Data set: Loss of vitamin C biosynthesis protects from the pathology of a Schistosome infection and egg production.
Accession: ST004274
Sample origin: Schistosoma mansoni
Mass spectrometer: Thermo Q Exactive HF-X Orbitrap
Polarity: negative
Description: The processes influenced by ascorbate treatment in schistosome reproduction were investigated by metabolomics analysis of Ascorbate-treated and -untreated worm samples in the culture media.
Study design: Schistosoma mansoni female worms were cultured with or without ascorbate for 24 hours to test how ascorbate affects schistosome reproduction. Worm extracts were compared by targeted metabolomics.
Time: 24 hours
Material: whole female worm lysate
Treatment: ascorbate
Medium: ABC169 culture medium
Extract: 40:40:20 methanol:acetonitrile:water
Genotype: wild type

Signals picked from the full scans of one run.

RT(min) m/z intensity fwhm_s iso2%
1.94 166.054 4.0e6 23 -
1.98 135.945 7.2e6 5 42
2.00 94.981 2.5e7 16 -
2.00 155.002 1.2e7 20 -
2.00 325.184 6.8e6 54 -
2.00 117.056 6.3e6 24 -
2.00 353.049 4.9e6 27 -
2.02 114.936 4.5e7 3 -
2.02 339.200 4.9e6 51 -
2.05 141.017 8.8e6 64 -
2.07 116.934 2.2e7 11 -
2.13 256.236 1.5e7 7 -
2.13 98.949 8.2e6 5 -
2.13 101.061 8.2e6 15 -
2.13 87.045 6.8e6 12 -
2.15 94.981 1.8e7 20 -
2.17 114.936 6.5e7 14 -
2.20 116.934 3.2e7 10 -
2.20 94.981 1.3e7 3 -
2.20 157.123 5.8e6 19 -
2.20 173.950 4.2e6 10 -
2.24 135.945 6.7e6 12 -
2.26 114.936 9.5e7 8 -
2.26 256.236 1.3e7 6 -
2.30 101.061 8.5e6 14 -
2.36 116.934 6.1e7 10 -
2.39 206.960 6.8e6 16 -
2.39 203.869 5.2e6 11 -
2.43 149.905 2.9e6 33 -
2.47 256.236 1.1e7 23 -
2.47 311.169 6.7e6 53 -
2.47 129.092 6.1e6 12 -
2.49 114.936 1.7e8 15 -
2.49 135.045 4.6e7 9 -
2.51 127.040 8.6e6 31 -
2.51 87.045 8.4e6 12 -
2.54 116.934 9.6e7 14 -
2.56 114.936 1.9e8 5 -
2.58 173.950 1.6e7 20 -
2.58 203.869 1.3e7 9 -
2.58 208.958 3.6e6 29 -
2.60 114.959 3.1e6 7 -
2.62 123.902 1.4e7 5 -
2.64 103.957 3.7e6 22 -
2.64 294.800 3.1e6 8 -
2.66 114.936 3.0e8 10 44
2.66 203.869 2.3e7 6 -
2.66 123.902 1.9e7 8 -
2.66 205.867 1.9e7 9 20
2.66 173.950 1.7e7 6 -
2.66 147.946 1.3e7 7 48
2.66 206.960 8.0e6 12 -
2.66 175.948 7.2e6 24 -
2.66 130.931 6.5e6 19 -
2.66 125.900 6.4e6 27 -
2.66 125.899 3.8e6 31 -
2.66 132.929 2.9e6 12 -
2.68 244.029 7.6e6 9 -
2.70 135.971 6.8e7 5 5
2.70 115.076 2.6e7 5 -
2.70 129.092 1.0e7 15 -
2.71 192.049 7.2e7 3 4
2.71 248.080 1.2e7 6 -
2.71 207.012 1.1e7 6 -
2.71 173.118 6.1e6 5 -
2.71 180.034 5.9e6 5 -
2.71 283.119 5.4e6 5 -
2.71 99.009 4.2e6 22 -
2.71 127.076 4.1e6 6 -
2.71 163.076 3.7e6 3 -
2.71 204.124 3.5e6 5 -
2.73 171.012 1.8e8 5 4
2.73 192.049 7.4e7 5 4
2.73 333.092 4.7e7 6 4
2.73 185.082 2.6e7 5 -
2.73 101.061 2.1e7 8 -
2.73 129.056 1.7e7 6 -
2.73 289.102 1.6e7 6 5
2.73 554.346 1.1e7 6 7
2.73 145.087 1.0e7 5 -
2.73 582.378 9.4e6 5 4
2.73 165.019 9.0e6 39 -
2.73 149.061 8.9e6 5 -
2.73 139.007 6.3e6 5 -
2.73 239.051 5.5e6 5 -
2.73 199.098 5.2e6 5 -
2.73 195.066 5.1e6 5 -
2.73 157.087 4.8e6 5 -
2.73 187.098 4.8e6 6 -
2.73 243.171 4.5e6 5 -
2.73 113.061 4.4e6 5 -
2.73 137.024 4.3e6 5 -
2.73 277.156 4.1e6 5 -
2.73 153.056 3.5e6 5 -
2.73 151.076 3.4e6 6 -
2.73 508.341 3.4e6 6 -
2.73 121.041 3.3e6 5 -
2.73 199.007 3.2e6 5 -
2.73 233.030 3.0e6 5 -
2.75 135.045 3.4e8 5 -
